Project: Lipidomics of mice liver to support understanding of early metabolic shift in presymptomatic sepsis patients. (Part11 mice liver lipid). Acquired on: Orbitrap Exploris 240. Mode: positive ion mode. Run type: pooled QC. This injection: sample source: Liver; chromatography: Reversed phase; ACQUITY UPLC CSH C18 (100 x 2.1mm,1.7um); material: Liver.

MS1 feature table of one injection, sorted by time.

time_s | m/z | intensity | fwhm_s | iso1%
541 | 948.178 | 5.8e5 | 9 | -
541 | 941.558 | 5.7e5 | 8 | -
541 | 959.277 | 4.3e5 | 8 | -
541 | 1270.871 | 3.8e5 | 4 | -
541 | 1296.374 | 3.6e5 | 5 | 200
541 | 1054.527 | 3.4e5 | 10 | -
541 | 704.211 | 3.4e5 | 35 | 52
542 | 754.538 | 4.5e6 | 9 | 46
542 | 1047.202 | 4.0e6 | 14 | -
542 | 910.221 | 1.9e6 | 10 | -
542 | 801.161 | 1.6e6 | 8 | 70
542 | 909.228 | 1.2e6 | 9 | -
542 | 846.092 | 7.6e5 | 6 | -
542 | 954.550 | 4.7e5 | 10 | 63
542 | 1087.252 | 4.5e5 | 14 | 94
542 | 893.659 | 4.1e5 | 9 | -
542 | 714.250 | 3.1e6 | 8 | 65
542 | 1075.296 | 7.4e5 | 9 | 85
542 | 1074.296 | 5.8e5 | 10 | -
542 | 770.560 | 4.3e5 | 10 | -
542 | 902.573 | 3.7e5 | 10 | -
543 | 982.311 | 2.0e6 | 10 | 87
543 | 792.553 | 9.1e5 | 10 | -
543 | 932.203 | 6.4e5 | 9 | 86
544 | 751.547 | 1.0e6 | 13 | 29
544 | 954.155 | 5.2e5 | 12 | 96
544 | 947.181 | 5.1e5 | 10 | -
544 | 950.177 | 3.5e5 | 10 | -
544 | 1048.201 | 2.3e6 | 13 | 48
544 | 911.219 | 1.7e6 | 10 | -
545 | 861.619 | 3.4e6 | 10 | 33
545 | 768.554 | 2.0e6 | 10 | 46
545 | 793.557 | 5.0e5 | 10 | -
545 | 734.655 | 4.2e5 | 8 | -
546 | 756.550 | 3.1e6 | 10 | 41
546 | 772.526 | 7.3e5 | 8 | 53
546 | 371.241 | 4.8e5 | 24 | -
546 | 1086.251 | 3.9e5 | 15 | -
547 | 750.543 | 2.0e6 | 14 | -
547 | 1073.234 | 1.4e6 | 14 | 76
547 | 1100.267 | 1.2e6 | 13 | 97
547 | 939.247 | 3.4e5 | 5 | 63
548 | 654.211 | 3.9e5 | 9 | -
551 | 653.454 | 7.8e5 | 9 | 41
551 | 637.481 | 1.1e6 | 8 | 40
552 | 632.525 | 1.2e6 | 11 | 50
552 | 770.605 | 5.7e5 | 16 | 52
553 | 594.244 | 2.9e6 | 9 | 51
553 | 950.248 | 5.7e5 | 9 | 91
553 | 660.557 | 5.0e5 | 9 | 39
553 | 923.219 | 7.7e5 | 8 | -
553 | 922.217 | 7.5e5 | 8 | -
554 | 282.905 | 3.4e5 | 20 | -
557 | 820.204 | 6.1e5 | 9 | -
557 | 822.202 | 4.9e5 | 10 | 57
557 | 1194.818 | 4.0e5 | 8 | 81
557 | 821.206 | 5.4e5 | 9 | -
557 | 1215.747 | 3.4e5 | 9 | 76
559 | 952.303 | 4.6e5 | 14 | -
561 | 760.239 | 2.7e6 | 11 | 73
561 | 854.248 | 3.5e5 | 14 | -
562 | 703.469 | 2.6e6 | 12 | 53
562 | 688.498 | 1.6e6 | 11 | -
562 | 792.553 | 9.8e5 | 9 | 48
562 | 711.576 | 6.9e5 | 10 | -
562 | 724.586 | 6.5e5 | 12 | -
562 | 868.546 | 3.4e5 | 3 | -
563 | 700.527 | 5.1e5 | 7 | 65
563 | 834.219 | 3.9e6 | 9 | 83
563 | 684.545 | 1.1e6 | 7 | -
563 | 757.621 | 4.0e5 | 7 | -
564 | 1447.073 | 9.1e5 | 8 | 104
564 | 834.510 | 4.4e5 | 12 | -
565 | 772.075 | 1.7e6 | 8 | 54
565 | 710.573 | 1.2e6 | 12 | -
565 | 840.527 | 1.2e6 | 5 | 41
565 | 944.539 | 9.8e5 | 11 | -
565 | 917.551 | 8.6e5 | 10 | -
565 | 847.545 | 6.5e5 | 10 | -
565 | 913.528 | 6.4e5 | 13 | -
565 | 400.271 | 5.7e5 | 13 | -
565 | 801.546 | 5.1e5 | 4 | -
565 | 919.555 | 5.0e5 | 10 | -
565 | 829.558 | 5.0e5 | 10 | -
565 | 994.526 | 3.9e5 | 7 | -
565 | 464.748 | 3.5e5 | 9 | 68
565 | 1104.170 | 5.0e6 | 9 | 100
565 | 844.536 | 2.4e6 | 12 | -
565 | 850.556 | 2.2e6 | 9 | -
565 | 1185.352 | 1.5e6 | 6 | 113
565 | 1161.235 | 1.2e6 | 12 | 88
565 | 1151.364 | 8.6e5 | 6 | 147
565 | 1075.290 | 8.6e5 | 10 | -
565 | 867.541 | 7.9e5 | 9 | -
565 | 1135.197 | 7.1e5 | 13 | -
565 | 880.534 | 6.9e5 | 10 | 78
565 | 742.541 | 6.1e5 | 8 | -
565 | 818.639 | 6.0e5 | 14 | -
565 | 1201.337 | 5.4e5 | 4 | -
565 | 1194.842 | 5.1e5 | 6 | -
565 | 832.581 | 3.8e5 | 11 | -
566 | 814.053 | 9.7e5 | 7 | 61
566 | 1077.287 | 7.6e5 | 8 | -
566 | 815.560 | 6.8e5 | 4 | -
566 | 879.032 | 4.0e5 | 4 | -
567 | 687.497 | 2.7e6 | 13 | -
567 | 779.559 | 2.4e6 | 6 | 78
567 | 798.599 | 2.1e6 | 12 | 51
567 | 783.067 | 2.0e6 | 9 | 20
567 | 771.576 | 1.9e6 | 7 | 48
567 | 730.539 | 1.6e6 | 10 | 53
567 | 916.549 | 1.5e6 | 10 | -
567 | 984.238 | 9.8e5 | 14 | 88
567 | 1074.287 | 7.9e5 | 11 | -
567 | 1159.349 | 6.6e5 | 6 | 155
567 | 1193.344 | 6.2e5 | 5 | 113
567 | 809.040 | 5.7e5 | 6 | -
567 | 980.514 | 5.5e5 | 12 | -
567 | 893.298 | 4.7e5 | 8 | -
567 | 429.089 | 4.6e5 | 9 | -
567 | 935.200 | 4.2e5 | 10 | -
567 | 689.501 | 3.9e5 | 10 | -
567 | 893.212 | 2.5e6 | 13 | -
567 | 1185.855 | 2.0e6 | 7 | 58
567 | 819.198 | 1.6e6 | 10 | -
567 | 845.540 | 1.3e6 | 12 | 45
567 | 912.526 | 9.7e5 | 14 | -
567 | 359.028 | 9.1e5 | 9 | 38
567 | 833.673 | 8.7e5 | 10 | 69
567 | 839.211 | 8.3e5 | 11 | -
567 | 1194.345 | 7.2e5 | 8 | -
567 | 945.545 | 6.8e5 | 11 | -
567 | 820.584 | 6.1e5 | 12 | -
567 | 866.526 | 5.3e5 | 9 | -
567 | 725.592 | 3.4e5 | 10 | -
568 | 760.656 | 3.2e6 | 5 | -
568 | 864.266 | 2.8e6 | 8 | -
568 | 851.557 | 1.4e6 | 10 | -
568 | 399.770 | 1.1e6 | 12 | -
568 | 813.551 | 9.3e5 | 10 | -
568 | 851.308 | 7.7e5 | 10 | -
568 | 1162.354 | 6.5e5 | 8 | 122
568 | 803.255 | 4.7e5 | 6 | -
568 | 828.553 | 4.0e5 | 13 | -
569 | 891.211 | 3.5e6 | 12 | -
569 | 203.086 | 1.6e6 | 12 | -
569 | 299.062 | 1.3e6 | 10 | 32
569 | 1076.286 | 7.0e5 | 8 | -
569 | 503.107 | 6.3e5 | 8 | -
569 | 819.637 | 4.9e5 | 13 | -
569 | 783.638 | 4.6e5 | 18 | 60
569 | 918.548 | 4.5e5 | 14 | -
569 | 285.010 | 4.5e5 | 8 | -
569 | 892.214 | 3.4e6 | 12 | -
569 | 741.194 | 3.0e6 | 8 | 70
569 | 860.329 | 2.6e6 | 9 | 76
569 | 865.267 | 2.5e6 | 8 | 80
569 | 803.162 | 1.9e6 | 10 | 63
569 | 355.070 | 1.1e6 | 10 | -
569 | 908.240 | 6.6e5 | 10 | -
569 | 878.339 | 6.0e5 | 10 | -
569 | 781.062 | 4.4e5 | 10 | -
569 | 204.567 | 4.1e5 | 7 | -
569 | 205.072 | 3.9e5 | 8 | -
570 | 982.311 | 3.8e6 | 11 | -
570 | 875.343 | 2.9e6 | 9 | 75
570 | 801.161 | 2.8e6 | 12 | -
570 | 819.178 | 2.3e6 | 10 | 65
570 | 968.295 | 1.8e6 | 11 | -
570 | 909.232 | 8.7e5 | 10 | 81
570 | 732.545 | 5.4e5 | 12 | -
570 | 268.978 | 5.3e5 | 8 | -
570 | 844.293 | 4.8e5 | 8 | -
570 | 204.573 | 4.7e5 | 10 | -
570 | 204.823 | 4.7e5 | 8 | -
570 | 758.222 | 4.5e5 | 9 | -
570 | 225.043 | 3.5e5 | 10 | -
570 | 932.202 | 1.3e6 | 8 | -
570 | 931.198 | 1.2e6 | 9 | -
570 | 832.294 | 7.1e5 | 9 | -
571 | 969.299 | 1.8e6 | 10 | 81
571 | 933.203 | 1.2e6 | 8 | 58
571 | 947.180 | 1.1e6 | 8 | -
571 | 818.410 | 7.3e5 | 6 | -
571 | 901.183 | 4.6e5 | 8 | -
571 | 920.201 | 4.5e5 | 10 | -
571 | 554.175 | 4.3e5 | 7 | -
571 | 415.036 | 3.9e5 | 5 | -
572 | 983.311 | 3.8e6 | 10 | 85
572 | 874.342 | 3.2e6 | 10 | -
572 | 802.162 | 2.1e6 | 13 | -
572 | 936.234 | 1.7e6 | 8 | -
572 | 845.292 | 1.0e6 | 10 | -
572 | 840.210 | 8.0e5 | 10 | 79
572 | 921.202 | 5.4e5 | 11 | -
572 | 445.120 | 5.2e5 | 14 | -
573 | 915.117 | 1.3e6 | 8 | 84
573 | 948.178 | 1.1e6 | 12 | 89
573 | 859.306 | 6.1e5 | 12 | -
573 | 729.124 | 4.4e5 | 8 | -
